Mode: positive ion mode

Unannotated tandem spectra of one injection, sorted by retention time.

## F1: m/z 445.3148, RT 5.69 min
Peak m/z,norm. int.
82.0727,0.04
89.0619,0.15
125.1336,0.04
195.1284,0.06
197.0608,0.04
222.9769,0.04
240.9765,0.06
247.0518,0.04
277.0061,0.04
291.1925,0.04
301.0140,0.04
343.1018,0.05
344.0992,0.05
363.3122,0.16
383.1511,0.06
395.1762,0.06
401.1681,0.20
403.1832,0.08
410.6817,0.06
413.3398,0.05
419.1796,0.43
420.1850,0.06
437.1862,0.15
442.1842,0.07
443.1940,0.09
443.2662,0.05
443.3126,0.05
445.3132,1.00

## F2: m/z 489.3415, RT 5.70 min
Peak m/z,norm. int.
177.9986,0.07
194.0910,0.10
229.1062,0.07
255.0828,0.08
277.0057,0.18
383.1541,0.13
390.0134,0.08
401.1694,0.25
402.1693,0.08
407.3263,0.13
419.1322,0.07
419.1754,0.92
420.1791,0.15
421.1828,0.14
424.1778,0.11
436.0942,0.08
437.1879,0.57
438.1900,0.14
441.1827,0.07
442.1983,0.43
442.5359,0.07
454.6768,0.07
454.9518,0.09
460.2032,0.08
487.2301,0.39
487.3080,0.07
487.6545,0.07
489.3430,1.00

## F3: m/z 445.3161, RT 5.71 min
Peak m/z,norm. int.
85.0983,0.03
113.1324,0.04
185.1444,0.04
229.0326,0.03
236.1620,0.04
258.9945,0.04
259.9969,0.04
269.9832,0.03
271.2008,0.03
277.0010,0.11
278.0010,0.04
281.0010,0.03
363.3169,0.09
392.1270,0.03
399.1824,0.04
401.1627,0.14
401.6596,0.03
408.3428,0.03
412.6706,0.04
414.0805,0.03
415.9702,0.03
419.1779,0.18
420.1792,0.06
437.1894,0.30
438.1770,0.04
442.1913,0.12
443.2062,0.06
445.3133,1.00

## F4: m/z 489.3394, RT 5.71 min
Peak m/z,norm. int.
199.1494,0.06
258.9962,0.09
260.9963,0.07
272.0346,0.06
277.0086,0.17
294.9961,0.07
315.6763,0.09
366.0698,0.07
384.1572,0.06
401.1681,0.19
402.1628,0.06
419.1734,0.65
420.1819,0.14
424.1906,0.12
437.1898,0.56
438.2000,0.16
439.1740,0.12
442.1916,0.39
443.1867,0.22
444.1860,0.06
452.4457,0.06
453.2666,0.06
454.7719,0.06
458.1880,0.07
486.3043,0.06
487.2260,0.11
487.3386,0.06
489.3421,1.00

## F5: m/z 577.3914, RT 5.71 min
Peak m/z,norm. int.
97.1004,0.04
133.0834,0.06
143.0084,0.05
177.1144,0.05
194.0753,0.05
197.1051,0.06
251.0695,0.05
251.1354,0.05
269.1051,0.07
273.9128,0.06
277.1308,0.04
300.1701,0.06
357.1564,0.04
379.0983,0.04
405.1802,0.05
420.1930,0.05
459.2724,0.04
484.2685,0.04
495.2437,0.05
495.3849,0.04
501.0369,0.06
555.2083,0.06
557.0498,0.07
575.2917,0.11
575.3528,0.05
577.3928,1.00

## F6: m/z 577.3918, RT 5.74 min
Peak m/z,norm. int.
89.0595,0.09
127.0773,0.06
172.9041,0.07
174.0454,0.08
193.0817,0.06
220.1012,0.07
233.0205,0.11
243.1166,0.15
261.1101,0.06
267.1600,0.09
279.0879,0.08
291.1177,0.07
352.1553,0.07
368.2379,0.07
413.4916,0.06
429.1440,0.06
449.9640,0.07
456.3555,0.07
460.2736,0.07
471.0894,0.07
487.1307,0.06
515.1264,0.09
529.2897,0.09
532.1210,0.06
547.3202,0.07
575.2869,0.32
575.3149,0.29
577.3912,1.00

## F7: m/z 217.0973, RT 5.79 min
Peak m/z,norm. int.
144.0041,0.46
146.9905,0.49
153.9584,1.00
169.9839,0.69
191.0333,0.57
194.9554,0.86
204.0596,0.71
204.0937,0.69
211.0138,0.49

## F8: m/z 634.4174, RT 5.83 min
Peak m/z,norm. int.
127.0360,0.06
142.0868,0.13
154.0687,0.07
154.0873,0.30
172.0967,0.10
227.1188,0.06
249.1518,0.07
282.2714,0.10
338.9441,0.07
351.2310,0.06
367.2704,0.14
383.1592,0.06
424.3233,0.09
437.3413,0.11
454.3496,1.00
455.3556,0.31
472.3597,0.37
473.3487,0.07
492.0784,0.06
503.2466,0.06
515.2719,0.07
547.1276,0.09
567.2349,0.06
592.1269,0.06
612.6481,0.07
616.4024,0.17
617.4149,0.08
631.3477,0.07

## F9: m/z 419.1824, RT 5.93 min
Peak m/z,norm. int.
91.0542,0.07
135.0799,0.06
147.1149,0.06
168.0313,0.05
175.0648,0.07
189.1132,0.05
213.0691,0.05
222.0593,0.07
233.1725,0.07
237.0208,0.06
240.9820,0.05
247.0193,0.06
316.7134,0.06
321.1369,0.05
330.2929,0.09
331.0569,0.05
359.9881,0.07
373.7025,0.05
375.1800,0.06
385.1758,0.06
389.1772,0.05
402.7341,0.06
409.2325,0.06
411.2678,0.08
415.1848,0.19
417.2607,0.06
417.3015,0.09
419.1835,1.00

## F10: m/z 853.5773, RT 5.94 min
Peak m/z,norm. int.
143.1037,0.42
229.0248,0.46
275.0452,0.44
287.0725,0.56
370.2129,0.48
381.2045,1.00
448.0990,0.58
485.1148,0.50
505.1779,0.52
516.3204,0.44
519.1060,0.65
522.0726,0.52
572.1302,0.46
594.7990,0.46
596.2894,0.44
615.7985,0.69
677.4705,0.42
678.4259,0.42
683.4037,0.40
703.8228,0.48
712.1060,0.54
737.3988,0.46
744.9240,0.40
747.4957,0.42
786.7688,0.40
810.6516,0.42
850.2919,0.54
851.4803,0.46

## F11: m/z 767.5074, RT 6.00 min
Peak m/z,norm. int.
125.0624,0.05
259.2061,0.05
273.0984,0.05
296.3006,0.04
298.0301,0.05
336.2280,0.05
342.9600,0.04
351.2248,0.07
385.1829,0.04
391.1595,0.06
427.2439,0.08
441.1787,0.05
447.2188,0.06
465.2556,0.04
485.1942,0.04
505.3045,0.04
522.0670,0.05
531.3058,0.05
582.9368,0.05
593.7988,0.07
622.0259,0.07
673.1208,0.05
683.3754,0.05
743.2189,0.04
756.4968,0.07
764.5493,0.04
765.4999,0.08
767.5175,1.00

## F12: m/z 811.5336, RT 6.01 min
Peak m/z,norm. int.
89.0601,0.07
165.0556,0.07
173.0317,0.07
185.0683,0.10
287.1741,0.08
292.9173,0.11
315.2087,0.07
320.1134,0.09
331.1633,0.07
333.0492,0.07
371.0942,0.07
376.2274,0.08
387.1744,0.07
429.2477,0.08
469.2826,0.07
470.3540,0.07
485.3419,0.07
575.3036,0.07
598.2138,0.08
615.2419,0.07
667.1424,0.07
683.3874,0.09
685.4003,0.09
713.9861,0.10
773.4503,0.07
781.4116,0.07
807.4243,0.08
811.5350,1.00

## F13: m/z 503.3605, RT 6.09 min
Peak m/z,norm. int.
123.0431,0.02
172.1214,0.02
222.9452,0.02
223.9707,0.02
240.9909,0.03
258.9933,0.02
260.0040,0.03
277.0046,0.06
309.2331,0.03
391.1429,0.02
397.1635,0.03
403.2137,0.02
408.2071,0.03
415.1781,0.17
416.1820,0.03
422.1771,0.03
433.1931,0.28
433.3851,0.02
434.1954,0.04
435.1968,0.03
438.1878,0.06
451.0695,0.02
451.1986,0.10
453.2048,0.03
456.2117,0.07
479.1502,0.03
501.3454,0.04
503.3567,1.00

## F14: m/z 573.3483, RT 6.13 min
Peak m/z,norm. int.
89.0604,0.10
125.9939,0.07
130.9838,0.09
209.1123,0.07
221.1347,0.16
229.0802,0.12
235.0953,0.08
240.8840,0.07
254.1391,0.07
283.2179,0.08
291.2330,0.07
300.9286,0.08
346.7112,0.09
409.2871,0.08
414.1081,0.11
476.0931,0.07
493.6584,0.11
504.4703,0.08
509.2188,0.10
529.3271,0.08
537.3033,0.07
539.3201,0.08
540.1198,0.08
562.3494,0.08
570.8251,0.16
571.2343,0.08
571.3929,0.08
573.3478,1.00

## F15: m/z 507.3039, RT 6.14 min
Peak m/z,norm. int.
79.0545,0.07
89.0596,0.17
95.0901,0.08
102.0644,0.08
150.9691,0.06
165.0877,0.06
173.0727,0.05
180.0267,0.09
203.1174,0.06
232.1296,0.06
243.1748,0.06
289.1917,0.10
315.2190,0.06
348.0952,0.05
353.2259,0.06
353.6904,0.07
416.2618,0.08
419.1741,0.06
441.2121,0.07
465.1687,0.06
465.2789,0.06
485.7183,0.08
496.8066,0.08
504.3319,0.10
504.5816,0.07
504.8306,0.06
505.6065,0.10
507.3029,1.00

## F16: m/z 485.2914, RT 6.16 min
Peak m/z,norm. int.
81.0296,0.06
89.0589,0.07
117.0894,0.07
133.0289,0.06
133.0887,0.06
138.0669,0.08
139.1031,0.06
153.0078,0.09
264.8692,0.07
274.2238,0.07
279.2229,0.07
297.1926,0.09
333.1745,0.06
379.4341,0.07
408.8874,0.07
411.7437,0.07
413.9878,0.08
424.4951,0.07
431.7599,0.06
432.0205,0.07
451.1957,0.07
451.2781,0.07
469.3527,0.06
478.9171,0.07
482.2784,0.09
482.7803,0.09
483.2774,0.10
485.2906,1.00

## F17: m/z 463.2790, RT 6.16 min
Peak m/z,norm. int.
124.0807,0.05
131.0611,0.06
140.9844,0.07
185.1281,0.06
188.1057,0.11
195.1034,0.08
233.0743,0.05
259.0019,0.07
260.0094,0.06
263.2018,0.06
277.0027,0.08
301.1400,0.06
303.2649,0.06
315.1931,0.10
377.2322,0.06
399.3075,0.07
403.0513,0.07
405.2072,0.06
415.1826,0.14
416.8613,0.09
433.2000,0.18
434.1925,0.16
446.2152,0.07
447.2467,0.07
451.2051,0.08
460.2835,0.13
460.7700,0.13
463.2786,1.00

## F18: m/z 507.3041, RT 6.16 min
Peak m/z,norm. int.
141.1054,0.13
163.1128,0.07
166.0900,0.07
177.1089,0.10
199.1235,0.11
224.9748,0.08
228.0059,0.07
231.0425,0.13
232.1368,0.08
259.0007,0.09
271.1512,0.09
284.1049,0.09
315.2259,0.07
363.0660,0.08
397.1493,0.08
403.2650,0.08
406.0966,0.08
406.2411,0.10
410.1396,0.11
415.1646,0.08
470.8200,0.09
474.1918,0.08
474.2664,0.08
479.2462,0.10
482.7858,0.07
496.8120,0.09
505.2897,0.08
507.3072,1.00

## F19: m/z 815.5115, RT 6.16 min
Peak m/z,norm. int.
97.0651,0.04
175.0932,0.04
179.1204,0.03
227.1206,0.04
259.1158,0.03
297.1060,0.03
349.8755,0.03
383.1415,0.04
385.2160,0.05
389.1502,0.04
391.2084,0.06
479.2249,0.04
525.2944,0.03
537.9587,0.05
551.3666,0.03
598.7776,0.05
623.0403,0.03
684.7540,0.04
713.2379,0.03
729.3983,0.04
729.4489,0.04
730.3885,0.03
739.4050,0.03
792.0363,0.05
806.3528,0.03
811.5689,0.05
812.5198,0.05
815.5128,1.00

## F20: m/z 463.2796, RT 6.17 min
Peak m/z,norm. int.
85.1020,0.14
122.0738,0.08
139.0526,0.08
165.0835,0.07
168.0775,0.07
189.0800,0.14
222.9779,0.08
223.0660,0.10
243.1180,0.07
246.9629,0.12
251.1654,0.12
255.9679,0.07
265.1677,0.07
277.0058,0.10
341.1857,0.07
347.6666,0.07
359.2491,0.14
379.1309,0.07
392.8760,0.07
404.2639,0.10
415.1815,0.11
420.7783,0.11
421.1799,0.07
431.0272,0.10
433.1914,0.12
437.1784,0.08
460.2665,0.17
463.2807,1.00

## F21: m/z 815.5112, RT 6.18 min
Peak m/z,norm. int.
161.0136,0.03
195.0536,0.03
215.0909,0.03
233.0600,0.03
270.9440,0.03
271.9051,0.05
361.0204,0.04
377.1258,0.04
382.1187,0.05
409.3280,0.03
425.2348,0.04
431.7569,0.03
435.2357,0.03
463.2567,0.05
499.2051,0.04
518.3542,0.05
552.5233,0.03
557.3457,0.04
565.1773,0.03
595.3270,0.03
619.6176,0.03
642.2849,0.03
727.4042,0.03
729.3985,0.07
794.4932,0.04
812.5576,0.06
813.5466,0.03
815.5137,1.00

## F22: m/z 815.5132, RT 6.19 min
Peak m/z,norm. int.
135.0799,0.04
171.0613,0.06
215.0881,0.04
219.0159,0.03
243.1241,0.06
245.0707,0.03
316.1641,0.03
343.2272,0.03
353.1650,0.03
384.0190,0.03
414.2705,0.03
415.1917,0.04
431.1409,0.03
445.0350,0.03
481.1302,0.03
525.3272,0.04
548.8116,0.04
567.2997,0.05
593.0350,0.04
618.1163,0.04
627.5063,0.04
705.0252,0.04
711.0654,0.03
729.3978,0.14
729.9406,0.03
757.3931,0.03
811.4701,0.04
815.5106,1.00

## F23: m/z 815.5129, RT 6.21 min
Peak m/z,norm. int.
85.1013,0.03
117.0873,0.04
119.0930,0.03
147.1174,0.03
173.1012,0.04
227.9207,0.03
273.2181,0.04
283.0120,0.03
299.1152,0.03
401.1139,0.03
434.8397,0.03
471.2575,0.03
472.5576,0.03
510.2863,0.04
518.9969,0.03
525.2089,0.03
553.3161,0.03
564.2755,0.03
576.1790,0.03
595.3203,0.04
617.2291,0.03
680.0438,0.03
693.8712,0.04
703.1163,0.03
709.6031,0.04
729.4026,0.04
811.5743,0.04
815.5080,1.00

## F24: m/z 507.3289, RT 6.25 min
Peak m/z,norm. int.
117.0718,0.06
121.0657,0.05
155.0622,0.05
182.0884,0.04
183.9965,0.05
242.8997,0.04
253.2233,0.06
267.1752,0.06
292.9648,0.08
315.2270,0.06
316.3938,0.05
317.1967,0.04
337.1449,0.05
359.2480,0.06
361.0228,0.05
365.0606,0.05
385.2743,0.09
407.2041,0.04
415.1791,0.09
421.2135,0.04
422.1976,0.06
449.2887,0.05
458.2325,0.05
467.0543,0.05
483.2467,0.04
504.3305,0.04
505.3114,0.07
507.3277,1.00

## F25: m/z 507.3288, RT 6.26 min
Peak m/z,norm. int.
117.0903,0.03
166.0855,0.05
183.1174,0.03
197.0538,0.06
201.1465,0.04
227.0867,0.05
243.1281,0.07
296.2252,0.05
313.2234,0.06
339.0173,0.04
345.1736,0.05
354.1524,0.04
359.2527,0.03
403.2605,0.03
407.2799,0.04
410.0349,0.03
421.2121,0.05
451.1030,0.03
453.1814,0.05
453.4008,0.04
465.4512,0.06
472.0629,0.03
487.3413,0.04
497.3062,0.05
504.7959,0.04
505.2139,0.03
505.2827,0.05
507.3268,1.00

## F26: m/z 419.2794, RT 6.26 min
Peak m/z,norm. int.
99.9875,0.06
108.0839,0.06
124.0804,0.11
133.0865,0.06
152.0574,0.09
185.1225,0.09
239.1807,0.09
251.0871,0.06
259.1552,0.06
269.1796,0.06
301.0134,0.09
302.9793,0.09
305.2027,0.12
319.2297,0.06
341.0518,0.07
343.2280,0.06
349.8902,0.06
351.1626,0.10
359.1289,0.06
379.1051,0.17
381.3365,0.10
383.8923,0.07
388.1880,0.08
399.2183,0.08
401.2061,0.06
410.9615,0.05
416.9825,0.05
419.2753,1.00

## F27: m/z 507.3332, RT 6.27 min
Peak m/z,norm. int.
102.0648,0.04
147.1156,0.03
149.0984,0.03
169.1231,0.04
184.0771,0.03
186.1216,0.04
243.0906,0.03
263.0710,0.05
263.2345,0.03
275.1994,0.04
279.1387,0.03
289.1887,0.04
338.0118,0.03
369.2278,0.03
414.7026,0.04
421.2124,0.04
429.2868,0.04
436.0199,0.03
452.7607,0.04
462.9388,0.04
465.0921,0.05
465.2100,0.06
466.1653,0.04
483.2651,0.04
493.2845,0.03
502.8115,0.03
505.3290,0.05
507.3284,1.00

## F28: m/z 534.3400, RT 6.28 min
Peak m/z,norm. int.
85.1013,0.06
124.0751,0.11
146.0931,0.09
155.0984,0.09
163.0682,0.08
165.0290,0.07
177.0981,0.05
196.9514,0.05
215.1281,0.07
316.7262,0.09
321.2419,0.07
327.2197,0.08
354.1002,0.07
363.2199,0.12
379.2453,0.07
403.0463,0.05
409.0576,0.07
421.2490,0.10
428.2769,0.05
439.7582,0.07
447.1483,0.06
484.5602,0.06
486.9143,0.07
493.0948,0.06
501.3123,0.09
502.0686,0.06
531.3561,0.23
534.3380,1.00

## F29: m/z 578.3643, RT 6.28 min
Peak m/z,norm. int.
95.0881,0.07
164.0729,0.06
175.1034,0.07
177.1098,0.13
203.1794,0.08
255.1418,0.08
277.0563,0.06
309.0523,0.07
351.9972,0.07
365.1914,0.07
390.0137,0.07
395.3181,0.08
412.0409,0.09
423.0867,0.07
428.9954,0.11
469.6812,0.08
485.3143,0.07
488.0356,0.09
495.2571,0.08
501.3889,0.06
501.4714,0.10
518.3056,0.07
530.2997,0.11
547.0338,0.10
573.2513,0.11
575.3563,0.16
576.3665,0.14
578.3669,1.00

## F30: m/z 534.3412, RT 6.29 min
Peak m/z,norm. int.
84.9583,0.06
85.0996,0.11
144.0762,0.06
155.1018,0.08
207.0923,0.06
222.1395,0.05
251.0478,0.05
252.1599,0.06
263.2000,0.06
303.0689,0.05
361.1453,0.07
361.1824,0.05
402.1930,0.05
415.2478,0.06
424.2616,0.07
439.2575,0.06
474.2543,0.06
478.5184,0.06
483.1388,0.05
488.2284,0.05
490.0110,0.05
491.2415,0.06
523.3392,0.06
524.1099,0.08
524.3549,0.06
531.3297,0.18
532.8336,0.09
534.3389,1.00

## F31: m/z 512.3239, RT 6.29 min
Peak m/z,norm. int.
80.0525,0.07
85.0994,0.11
86.1056,0.07
87.0432,0.06
89.0618,0.04
99.1180,0.04
125.1046,0.05
133.0842,0.12
139.0553,0.06
150.1029,0.05
163.0256,0.04
191.0917,0.04
199.1250,0.05
215.1757,0.04
239.1501,0.04
283.0855,0.05
302.2784,0.04
338.2407,0.08
393.1877,0.04
404.2761,0.04
405.2091,0.04
406.1565,0.04
440.1157,0.04
460.0388,0.06
469.2154,0.05
509.3414,0.07
510.3169,0.07
512.3238,1.00

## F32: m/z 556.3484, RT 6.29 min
Peak m/z,norm. int.
102.0646,0.11
117.0919,0.09
119.0011,0.09
123.0137,0.08
179.1227,0.09
187.0225,0.08
245.0300,0.12
248.1256,0.08
284.1069,0.08
331.1781,0.08
374.9610,0.09
382.2655,0.10
387.2028,0.09
393.6975,0.12
409.0876,0.10
413.3330,0.09
424.2827,0.08
461.2711,0.10
468.8017,0.11
479.3912,0.08
511.0494,0.08
553.2850,0.13
553.3350,0.13
553.3909,0.13
553.8713,0.08
554.3558,0.14
554.8274,0.24
556.3501,1.00

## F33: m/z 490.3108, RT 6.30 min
Peak m/z,norm. int.
89.0617,0.06
102.0528,0.02
133.0882,0.06
134.0985,0.04
155.1007,0.05
166.0846,0.02
169.2008,0.04
177.1105,0.06
181.0448,0.02
188.1031,0.02
220.1773,0.03
232.1263,0.03
360.2757,0.03
373.2436,0.03
384.1852,0.02
384.2421,0.02
395.2372,0.03
404.2116,0.03
413.3208,0.07
453.3542,0.03
465.9885,0.04
473.3212,0.03
476.2858,0.03
479.3203,0.07
487.3081,0.09
487.8058,0.04
488.3230,0.03
490.3133,1.00

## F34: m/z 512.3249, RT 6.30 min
Peak m/z,norm. int.
80.0538,0.06
133.0848,0.12
146.0940,0.05
166.0861,0.09
170.1950,0.06
199.1231,0.08
204.0630,0.04
221.1383,0.07
287.1882,0.05
318.0374,0.04
320.6787,0.05
331.1798,0.06
348.9453,0.04
368.1968,0.05
403.2638,0.04
412.2586,0.05
422.2642,0.04
435.3688,0.08
439.6608,0.04
455.2423,0.05
493.3588,0.06
498.3696,0.04
509.2446,0.06
509.2852,0.05
509.3337,0.07
509.8207,0.13
510.3071,0.05
512.3269,1.00

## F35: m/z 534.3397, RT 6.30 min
Peak m/z,norm. int.
89.0579,0.06
100.0786,0.06
113.1287,0.05
133.0835,0.07
134.0875,0.04
158.9948,0.06
199.1252,0.05
203.1876,0.11
207.1019,0.05
306.1554,0.04
364.9345,0.05
369.0091,0.07
377.9740,0.05
391.3042,0.06
411.1673,0.04
454.3043,0.04
457.2455,0.05
457.3568,0.07
459.5247,0.06
468.7952,0.07
489.1388,0.05
497.1536,0.05
509.3282,0.07
509.7579,0.06
526.9805,0.05
527.4191,0.05
532.3645,0.15
534.3351,1.00

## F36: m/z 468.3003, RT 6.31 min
Peak m/z,norm. int.
83.0840,0.04
89.0583,0.08
99.1194,0.04
107.0489,0.03
133.0828,0.07
143.0876,0.04
151.1135,0.03
161.0637,0.03
174.1348,0.03
195.1240,0.06
283.1826,0.04
289.2066,0.04
294.0700,0.05
294.1978,0.03
320.1780,0.04
353.0050,0.05
391.3130,0.04
393.1949,0.04
394.9563,0.03
404.2042,0.04
425.2093,0.03
445.2855,0.05
446.9865,0.03
465.2919,0.09
465.7884,0.10
466.3053,0.05
466.7570,0.03
468.2989,1.00

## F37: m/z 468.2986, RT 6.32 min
Peak m/z,norm. int.
89.0568,0.05
99.1209,0.02
102.0677,0.02
135.0791,0.02
155.0962,0.08
168.0933,0.02
188.0968,0.04
210.1194,0.04
233.0697,0.02
243.1501,0.02
244.8302,0.03
257.2569,0.03
259.9230,0.03
283.1676,0.03
293.1445,0.03
298.1674,0.03
338.2120,0.02
341.2635,0.02
373.2060,0.03
394.2161,0.04
422.7507,0.03
429.1026,0.03
445.2409,0.02
459.2822,0.02
465.2988,0.02
465.7892,0.07
466.2969,0.05
468.2986,1.00

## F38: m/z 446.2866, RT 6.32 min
Peak m/z,norm. int.
97.1016,0.04
102.0681,0.05
113.0612,0.03
124.0776,0.03
133.0839,0.06
133.1045,0.03
143.0698,0.03
169.1960,0.04
177.1160,0.05
178.1674,0.04
186.1170,0.04
188.0916,0.04
216.1710,0.03
228.1017,0.03
257.2429,0.04
287.2003,0.07
316.6983,0.04
351.7128,0.04
354.8161,0.03
369.3033,0.04
382.2003,0.04
385.2785,0.03
388.8416,0.03
390.0908,0.04
429.4447,0.04
443.2688,0.04
443.7769,0.04
446.2863,1.00

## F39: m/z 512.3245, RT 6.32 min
Peak m/z,norm. int.
89.0619,0.05
99.1148,0.06
133.0859,0.08
155.0974,0.07
177.1113,0.08
188.1153,0.08
215.1530,0.06
229.0426,0.06
256.0173,0.05
283.2653,0.05
298.1707,0.07
313.0947,0.06
327.2032,0.14
369.6693,0.06
376.9581,0.05
394.1242,0.05
400.1859,0.07
435.3668,0.06
444.2327,0.05
470.3322,0.06
486.2611,0.05
494.3468,0.05
501.3451,0.07
509.2557,0.09
509.3082,0.15
509.8105,0.12
510.3550,0.09
512.3224,1.00

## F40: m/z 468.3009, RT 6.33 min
Peak m/z,norm. int.
84.0529,0.02
89.0619,0.04
121.1004,0.03
133.0882,0.06
135.1058,0.03
142.9331,0.03
144.0753,0.06
155.0988,0.03
177.1123,0.03
188.1071,0.04
193.0110,0.03
232.1278,0.03
243.1369,0.03
268.1713,0.03
283.1787,0.04
289.1507,0.03
331.0857,0.03
373.2159,0.05
376.9391,0.02
393.1938,0.03
396.1939,0.03
449.0755,0.03
465.2204,0.04
465.2992,0.08
465.7873,0.10
465.8301,0.04
466.2880,0.03
468.2973,1.00

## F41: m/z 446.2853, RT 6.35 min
Peak m/z,norm. int.
85.0992,0.03
89.0603,0.06
101.0618,0.02
102.0770,0.03
133.0894,0.04
151.0369,0.03
162.0991,0.02
177.1128,0.03
187.1174,0.02
189.0407,0.02
201.1524,0.02
217.0821,0.02
236.2526,0.02
324.0785,0.02
372.2532,0.02
381.0353,0.03
404.2307,0.02
414.3439,0.02
421.7632,0.03
425.1978,0.03
427.3124,0.02
427.3535,0.02
435.2975,0.03
443.0708,0.02
443.7687,0.03
444.0106,0.02
444.3030,0.06
446.2857,1.00

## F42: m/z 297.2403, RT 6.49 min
Peak m/z,norm. int.
137.0582,0.06
156.9611,0.10
158.1581,0.06
158.9989,0.07
165.0908,0.06
174.1395,0.07
219.0220,0.07
239.2382,0.09
279.2402,0.10
295.2202,0.08
297.2422,1.00

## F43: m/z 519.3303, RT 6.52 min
Peak m/z,norm. int.
117.0911,0.06
125.0889,0.05
142.1694,0.06
151.0799,0.04
175.1452,0.05
196.1132,0.09
235.1573,0.05
319.2269,0.04
322.8554,0.04
336.1697,0.06
397.2179,0.04
420.0966,0.04
424.1543,0.04
466.1769,0.04
473.6588,0.05
482.2491,0.04
484.1838,0.03
486.0676,0.03
486.3189,0.05
489.4232,0.06
491.2592,0.03
494.3186,0.05
513.1594,0.03
516.2877,0.05
516.3716,0.06
517.3717,1.00
519.3345,0.18

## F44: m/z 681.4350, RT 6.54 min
Peak m/z,norm. int.
126.0396,0.06
147.1170,0.05
193.1219,0.07
258.1561,0.05
268.9163,0.05
317.1451,0.06
319.1392,0.04
330.1856,0.05
360.1981,0.04
403.1080,0.05
421.1773,0.05
435.1642,0.04
493.3237,0.09
512.2832,0.07
516.3762,0.05
524.2988,0.05
563.1691,0.06
569.3375,0.04
585.3034,0.05
598.0368,0.09
606.6830,0.07
618.3121,0.07
627.4808,0.05
651.8979,0.05
664.4282,0.04
678.4811,0.05
679.4351,0.16
681.4388,1.00

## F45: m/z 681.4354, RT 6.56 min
Peak m/z,norm. int.
125.1005,0.07
127.1128,0.05
149.0489,0.06
189.1130,0.05
217.9893,0.07
232.0302,0.06
263.1302,0.05
295.1924,0.06
371.7303,0.09
373.2239,0.07
383.0888,0.06
394.2214,0.07
416.2039,0.06
435.3266,0.06
441.2397,0.08
455.3109,0.06
455.3486,0.05
475.3435,0.06
485.5656,0.09
493.2872,0.11
542.2878,0.07
593.8315,0.08
610.0446,0.06
634.5139,0.06
649.8281,0.09
670.1923,0.07
679.4300,0.22
681.4332,1.00

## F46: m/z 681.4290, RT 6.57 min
Peak m/z,norm. int.
109.0441,0.06
133.0867,0.05
199.0380,0.06
226.1394,0.05
227.1260,0.07
239.1461,0.08
253.1922,0.05
268.1484,0.08
327.1806,0.05
344.2452,0.06
371.1901,0.07
378.1351,0.05
389.9955,0.06
412.2222,0.06
459.2683,0.06
493.3376,0.06
561.1367,0.07
602.0344,0.05
620.4397,0.06
635.2858,0.07
643.0426,0.05
645.4298,0.07
649.3551,0.05
659.1281,0.07
664.4921,0.05
678.5363,0.05
679.4103,0.07
681.4333,1.00

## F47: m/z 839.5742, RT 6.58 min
Peak m/z,norm. int.
161.0838,0.05
207.9987,0.04
225.1906,0.05
245.1249,0.04
272.9976,0.06
279.8229,0.05
345.2985,0.04
350.2700,0.06
351.2329,0.05
398.1409,0.04
470.2101,0.08
533.2322,0.05
535.0214,0.05
540.2985,0.04
551.1011,0.06
570.5347,0.04
592.9735,0.05
597.4280,0.06
664.4020,0.05
667.1293,0.05
682.9681,0.06
765.5058,0.05
773.8863,0.04
776.4525,0.05
783.1042,0.05
835.0609,0.04
837.3145,0.05
839.5752,1.00

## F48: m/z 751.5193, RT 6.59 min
Peak m/z,norm. int.
97.0989,0.02
117.0943,0.03
131.0892,0.02
149.1442,0.02
175.1279,0.03
183.0979,0.03
195.1264,0.03
199.0781,0.02
225.1212,0.02
227.1000,0.02
252.0125,0.02
395.2469,0.02
408.0750,0.02
423.2569,0.02
504.2263,0.02
516.1352,0.02
526.2084,0.03
575.1455,0.02
585.2325,0.02
587.2984,0.02
621.5350,0.03
693.2462,0.02
703.9406,0.02
717.4024,0.02
732.4348,0.02
749.4047,0.05
749.4372,0.05
751.5228,1.00

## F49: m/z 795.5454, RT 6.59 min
Peak m/z,norm. int.
173.1327,0.02
205.0660,0.03
320.1893,0.04
333.1985,0.04
357.0949,0.03
375.2303,0.03
386.9564,0.03
410.4037,0.05
474.3282,0.04
500.6066,0.03
531.7872,0.04
553.0676,0.03
556.1380,0.03
559.5909,0.05
580.6160,0.03
613.2028,0.04
637.3219,0.03
639.3118,0.03
668.1699,0.03
703.4203,0.03
721.5312,0.03
723.4144,0.03
785.8094,0.03
791.7842,0.03
792.0854,0.03
793.5316,0.07
793.7784,0.03
795.5475,1.00

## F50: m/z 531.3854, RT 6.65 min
Peak m/z,norm. int.
95.0509,0.04
109.0916,0.04
163.1105,0.03
182.0573,0.03
184.0719,0.03
207.0053,0.03
215.1829,0.02
231.0798,0.04
235.0255,0.03
247.1300,0.02
270.0526,0.03
367.2201,0.03
381.2104,0.03
408.1073,0.04
452.3201,0.03
461.1584,0.03
511.3448,0.03
511.3844,0.02
529.3129,0.04
529.3571,0.07
529.6605,0.04
531.3863,1.00

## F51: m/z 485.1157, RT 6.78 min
Peak m/z,norm. int.
121.1004,0.10
177.0887,0.16
177.1116,0.12
180.1038,0.12
191.1646,0.11
288.1682,0.13
302.8610,0.11
321.2143,0.12
339.2278,0.10
356.2013,0.10
393.2474,0.10
395.2164,0.12
402.1070,0.10
422.9825,0.16
423.3484,0.17
426.3228,0.16
427.2791,0.11
431.3176,0.11
442.3350,0.16
446.9746,0.13
469.3049,0.12
469.3347,0.40
470.3356,0.19
471.0562,0.12
476.0095,0.10
482.3184,0.37
482.7847,0.18
485.1117,1.00
